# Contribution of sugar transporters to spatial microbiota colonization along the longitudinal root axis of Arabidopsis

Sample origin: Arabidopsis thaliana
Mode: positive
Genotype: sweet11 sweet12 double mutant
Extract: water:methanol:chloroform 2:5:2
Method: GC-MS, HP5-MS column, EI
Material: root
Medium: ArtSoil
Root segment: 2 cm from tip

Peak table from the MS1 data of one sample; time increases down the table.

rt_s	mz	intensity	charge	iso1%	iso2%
416	81.1	9.2e3	-	-	-
416	67.1	8.2e3	-	-	-
416	122.1	7.7e3	-	-	-
416	95.1	7.6e3	-	-	-
416	123.1	6.3e3	-	-	-
416	94.1	6.2e3	-	-	-
416	112.0	4.8e3	-	-	-
416	111.1	4.5e3	-	-	-
416	108.0	3.8e3	-	-	-
416	140.1	3.1e3	-	-	-
416	101.1	2.9e3	-	-	-
416	121.1	2.5e3	-	-	-
416	65.0	1.9e3	-	-	-
416	138.1	8.6e3	-	-	-
416	141.1	6.9e3	-	-	-
416	80.0	6.5e3	-	-	-
416	93.0	4.0e3	-	-	-
416	105.0	3.7e3	-	-	-
416	125.0	2.0e3	-	-	-
418	168.0	4.8e3	-	-	-
418	182.0	2.7e3	-	-	-
418	251.0	1.0e4	-	-	-
418	113.0	6.3e3	-	-	-
419	171.0	8.1e3	1	13	-
419	113.1	6.5e3	-	-	-
419	115.0	1.9e3	-	-	-
419	109.0	4.3e3	-	-	-
419	100.0	1.9e3	-	-	-
419	185.0	2.7e3	-	-	-
419	252.0	2.5e3	-	-	-
419	71.0	2.2e3	-	-	-
419	161.0	2.1e3	-	-	-
419	213.0	1.7e3	1	21	-
419	196.0	1.3e3	-	-	-
419	210.0	8.1e3	-	-	-
419	68.1	7.2e3	-	-	-
419	212.1	5.9e3	-	-	-
419	143.0	4.3e3	-	-	-
419	156.0	4.2e3	1	20	-
419	114.0	3.6e3	-	-	-
419	220.0	3.5e3	-	-	-
419	70.0	3.4e3	-	-	-
419	195.0	2.5e3	-	-	-
419	99.0	2.5e3	-	-	-
419	120.0	2.2e3	-	-	-
419	167.0	1.8e3	-	-	-
419	206.0	1.6e3	-	-	-
419	128.0	1.5e3	-	-	-
419	158.0	1.5e3	-	-	-
419	240.1	1.4e3	-	-	-
419	152.9	1.3e3	-	-	-
419	197.0	1.3e3	-	-	-
419	102.0	2.1e3	-	-	-
419	191.0	1.5e3	-	-	-
420	190.0	3.1e3	-	-	-
420	175.0	1.3e3	-	-	-
420	145.0	4.0e3	-	-	-
420	219.0	2.1e3	-	-	-
420	173.0	4.1e3	1	15	-
421	204.0	1.4e3	-	-	-
421	189.0	1.3e3	-	-	-
422	125.0	5.4e3	-	-	-
422	169.0	4.6e3	-	-	-
422	95.0	1.9e3	-	-	-
422	225.1	3.2e3	-	-	-
422	205.0	2.3e3	-	-	-
422	221.0	1.9e3	-	-	-
424	150.0	6.5e3	-	-	-
424	121.9	2.0e3	-	-	-
424	136.0	2.4e3	-	-	-
424	92.0	1.8e3	-	-	-
427	85.1	1.1e4	-	-	-
427	99.1	9.7e3	-	-	-
427	66.8	5.8e3	-	-	-
427	151.0	8.5e3	-	-	-
427	114.0	8.2e3	-	-	-
427	113.0	7.9e3	-	-	-
427	189.0	7.4e3	-	-	-
427	129.0	5.0e3	-	-	-
427	84.0	3.3e3	-	-	-
427	137.0	2.7e3	-	-	-
427	128.0	1.9e3	-	-	-
428	143.0	4.5e3	-	-	-
428	177.0	3.9e3	-	-	-
429	109.0	1.4e3	-	-	-
429	81.0	7.0e3	-	-	-
429	111.0	5.4e3	-	-	-
429	248.9	1.5e3	1	29	-
429	250.9	1.6e3	1	28	-
429	154.0	1.5e3	-	-	-
429	83.0	1.3e3	-	-	-
429	339.0	1.4e3	-	-	-
430	113.1	7.2e3	-	-	-
430	98.0	3.1e3	-	-	-
430	112.1	2.6e3	-	-	-
432	101.0	7.4e3	-	-	-
432	129.0	5.1e3	-	-	-
432	116.0	4.1e3	-	-	-
432	173.0	3.4e3	-	-	-
432	143.0	2.8e3	-	-	-
432	99.0	2.7e3	-	-	-
432	160.0	2.0e3	-	-	-
432	145.0	1.5e3	-	-	-
432	111.0	2.4e3	-	-	-
434	165.0	2.0e3	-	-	-
435	234.0	1.4e3	-	-	-
436	188.0	4.4e3	1	19	10
436	146.1	4.1e3	-	-	-
436	129.0	1.8e3	-	-	-
436	171.0	1.5e3	-	-	-
436	170.0	2.6e3	-	-	-
436	165.0	2.2e3	-	-	-
437	357.0	1.5e3	-	-	-
437	355.0	5.0e3	-	-	-
437	356.0	2.3e3	-	-	-
437	267.9	1.3e3	-	-	-
437	267.0	4.2e3	-	-	-
437	152.0	4.0e3	-	-	-
437	167.0	1.9e3	-	-	-
438	71.1	1.9e3	-	-	-
440	191.0	2.0e3	-	-	-
442	201.1	1.8e3	-	-	-
442	146.0	1.7e3	-	-	-
443	117.0	9.3e3	-	-	-
443	95.0	1.4e3	-	-	-
443	132.0	3.7e3	-	-	-
443	129.0	2.9e3	-	-	-
443	145.0	1.4e3	-	-	-
444	128.1	1.1e4	-	-	-
445	266.9	4.1e3	1	29	19
445	355.1	3.9e3	1	38	25
446	159.0	2.2e3	-	-	-
446	115.0	2.1e3	-	-	-
446	216.1	6.4e3	1	21	10
446	188.1	5.5e3	1	22	11
446	179.0	2.2e3	-	-	-
446	114.0	2.8e3	-	-	-
446	231.0	1.4e3	1	22	-
447	146.0	3.1e3	-	-	-
447	102.0	1.6e3	-	-	-
447	178.0	2.0e3	-	-	-
448	165.0	8.3e3	1	17	-
448	106.0	3.8e3	-	-	-
448	195.0	3.3e3	-	-	-
448	82.4	1.5e3	-	-	-
450	89.0	2.7e3	-	-	-
451	189.0	2.9e3	1	24	-
451	136.0	1.3e3	-	-	-
451	146.1	4.4e3	-	-	-
451	103.0	3.7e3	-	-	-
451	204.9	2.6e3	-	-	-
451	170.0	1.8e3	-	-	-
451	172.0	1.3e3	-	-	-
451	249.0	1.0e4	1	29	-
451	191.0	5.2e3	1	20	-
451	188.0	3.4e3	-	-	-
451	192.9	2.4e3	-	-	-
451	353.0	2.0e3	-	-	-
451	285.0	1.9e3	-	-	-
451	176.9	1.5e3	-	-	-
451	279.0	1.3e3	-	-	-
451	251.0	4.0e3	1	28	25
451	187.1	5.5e3	-	-	-
453	355.0	2.0e3	1	27	26
453	68.0	2.5e3	-	-	-
453	81.0	1.4e3	-	-	-
453	109.0	2.5e3	-	-	-
453	82.0	2.2e3	-	-	-
453	124.0	2.0e3	-	-	-
453	95.0	1.4e3	-	-	-
453	97.0	4.0e3	-	-	-
453	99.0	1.9e3	-	-	-
453	136.9	1.7e3	-	-	-
453	166.9	1.4e3	-	-	-
453	180.9	1.3e3	-	-	-
453	133.0	1.0e4	-	-	-
453	211.0	8.4e3	1	17	10
453	256.0	8.2e3	1	24	8
453	135.0	5.7e3	-	-	-
453	195.0	4.8e3	1	18	16
453	98.0	4.5e3	-	-	-
453	89.0	3.0e3	-	-	-
453	119.0	2.1e3	-	-	-
454	113.0	1.5e3	-	-	-
454	224.9	1.3e3	-	-	-
455	168.0	1.7e3	-	-	-
455	166.0	2.3e3	-	-	-
456	151.0	3.9e3	-	-	-
457	98.0	1.6e3	-	-	-
458	355.0	1.8e3	-	-	-
458	241.0	1.8e3	1	20	-
458	266.9	1.7e3	-	-	-
458	187.0	1.6e3	-	-	-
460	112.9	1.4e3	-	-	-
460	72.1	8.2e3	-	-	-
460	101.0	5.8e3	-	-	-
460	218.0	3.9e3	-	-	-
460	80.7	2.3e3	-	-	-
460	355.0	1.6e3	-	-	-
460	190.0	1.6e3	-	-	-
